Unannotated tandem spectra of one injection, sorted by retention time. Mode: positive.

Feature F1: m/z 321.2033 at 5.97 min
89.0530	53
101.8727	59
111.0393	64
126.9462	67
203.7885	70
206.8219	64
267.0386	84
274.8525	127
318.3078	67
321.2032	999

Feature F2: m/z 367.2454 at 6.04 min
95.9934	17
250.1972	23
264.9876	102
323.6922	19
324.0004	44
335.8033	20
367.2453	999

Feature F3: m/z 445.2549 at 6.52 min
69.0336	106
81.0332	61
81.0699	55
98.0097	59
99.9514	54
129.0551	103
211.1574	59
294.0457	70
410.1625	70
445.2557	999

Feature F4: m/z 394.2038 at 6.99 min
64.9173	32
105.9653	32
115.9749	37
216.8188	32
351.1612	173
353.1775	460
369.1739	43
371.1883	999
372.1904	68

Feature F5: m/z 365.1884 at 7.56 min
72.9374	67
279.1032	113
281.1194	271
283.1348	125
299.1302	223
301.1457	999
302.1489	52
319.1566	938
320.1600	52
337.1678	106

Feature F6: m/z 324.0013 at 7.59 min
158.9587	225
181.9514	216
196.9984	223
198.9536	215
212.9691	161
238.0000	83
239.0079	96
264.9885	999
282.9976	95
324.0012	260

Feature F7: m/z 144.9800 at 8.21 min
62.9295	192
103.9555	100
121.9661	999
144.9821	33

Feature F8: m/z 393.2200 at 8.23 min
53.9913	32
72.9375	54
87.9785	36
128.9629	41
307.1344	178
309.1526	273
311.1673	155
327.1624	194
329.1773	999
347.1882	436

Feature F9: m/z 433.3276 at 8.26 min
307.1355	192
309.1499	307
311.1646	198
327.1600	241
329.1768	999
347.1881	434
388.1913	49
433.3295	247

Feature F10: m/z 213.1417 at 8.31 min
88.0756	31
90.9033	117
129.0479	36
131.9298	406
145.0427	38
149.9404	999
167.9512	61
172.9565	71
213.1416	120

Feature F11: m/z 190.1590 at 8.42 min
115.0977	43
149.0235	470
151.8089	43
167.9504	63
190.1590	999

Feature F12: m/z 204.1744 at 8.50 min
72.9373	85
90.9476	32
113.9636	999
131.9742	504
154.9902	81
204.1746	598

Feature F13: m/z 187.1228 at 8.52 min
88.0216	27
122.9644	13
172.0992	10
187.1225	999

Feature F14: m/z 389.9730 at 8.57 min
132.0030	999
146.0191	446
273.9617	349
279.0041	460
291.9722	954
301.9926	665
304.9795	204
321.9835	331
345.9824	440
389.9723	389

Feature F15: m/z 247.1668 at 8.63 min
57.0703	293
85.8751	59
91.0880	55
124.0871	999

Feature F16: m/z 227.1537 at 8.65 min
83.0857	64
90.9767	368
91.0537	46
108.8949	40
227.1537	999

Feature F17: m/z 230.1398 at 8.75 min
64.9837	62
67.0146	56
69.0869	70
77.8950	69
100.9166	75
148.0863	142
164.2089	81
175.9922	79
189.1136	131
230.1399	999

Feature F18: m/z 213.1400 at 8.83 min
88.0758	53
90.9032	118
131.9297	405
145.0430	87
148.9430	55
149.9404	999
167.9510	76
172.9563	82
213.1411	355

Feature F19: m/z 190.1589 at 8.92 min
72.9644	25
149.0233	145
173.0818	31
190.1588	999

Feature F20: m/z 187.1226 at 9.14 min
83.0855	32
88.0216	231
122.9644	177
123.9642	34
144.8551	20
154.9539	22
187.1225	999

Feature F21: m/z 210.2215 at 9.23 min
58.9786	61
119.9570	113
128.9505	436
137.1324	76
146.9614	473
210.2218	999

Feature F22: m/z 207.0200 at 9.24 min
80.9479	55
115.9640	999
116.9716	31
133.9747	366
165.9902	46
166.0970	33
184.0014	141

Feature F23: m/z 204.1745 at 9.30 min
72.9374	40
84.9743	32
113.9637	999
131.9741	524
154.9900	56
187.1476	101
204.1747	347

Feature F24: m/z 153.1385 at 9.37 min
88.0043	22
89.0020	83
97.0094	19
98.0072	99
117.9595	18
126.0662	27
153.1387	999

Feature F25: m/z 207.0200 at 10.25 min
115.9640	999
116.9720	37
133.9746	294
165.9912	53
184.0018	111

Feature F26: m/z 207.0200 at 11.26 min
115.9641	999
133.9745	393
165.9907	54
184.0013	124

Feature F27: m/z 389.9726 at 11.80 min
90.9766	297
132.0030	865
146.0191	337
273.9615	353
279.0041	297
291.9724	999
301.9933	654
321.9835	339
345.9827	453
389.9738	366

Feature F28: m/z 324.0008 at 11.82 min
158.9592	76
181.9506	66
196.9983	185
197.8898	60
198.9533	230
212.9700	102
239.0093	194
264.9882	999
282.9978	71
324.0016	218

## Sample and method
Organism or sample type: Rattus norvegicus
Mass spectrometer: Q Exactive
Study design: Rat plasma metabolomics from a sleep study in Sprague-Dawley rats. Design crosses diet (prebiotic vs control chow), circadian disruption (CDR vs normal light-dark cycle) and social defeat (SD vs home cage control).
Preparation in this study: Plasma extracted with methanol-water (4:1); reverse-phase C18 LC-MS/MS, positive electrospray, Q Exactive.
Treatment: prebiotic diet
Extract: methanol-water (4:1)
Latitude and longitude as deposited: 40.10 N, 102.50 W
Strain: Sprague-Dawley
Method: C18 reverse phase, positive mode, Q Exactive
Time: day 60
Material: blood plasma
Light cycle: circadian disruption
Dataset: ONR Primary - Rat - plasma
MassIVE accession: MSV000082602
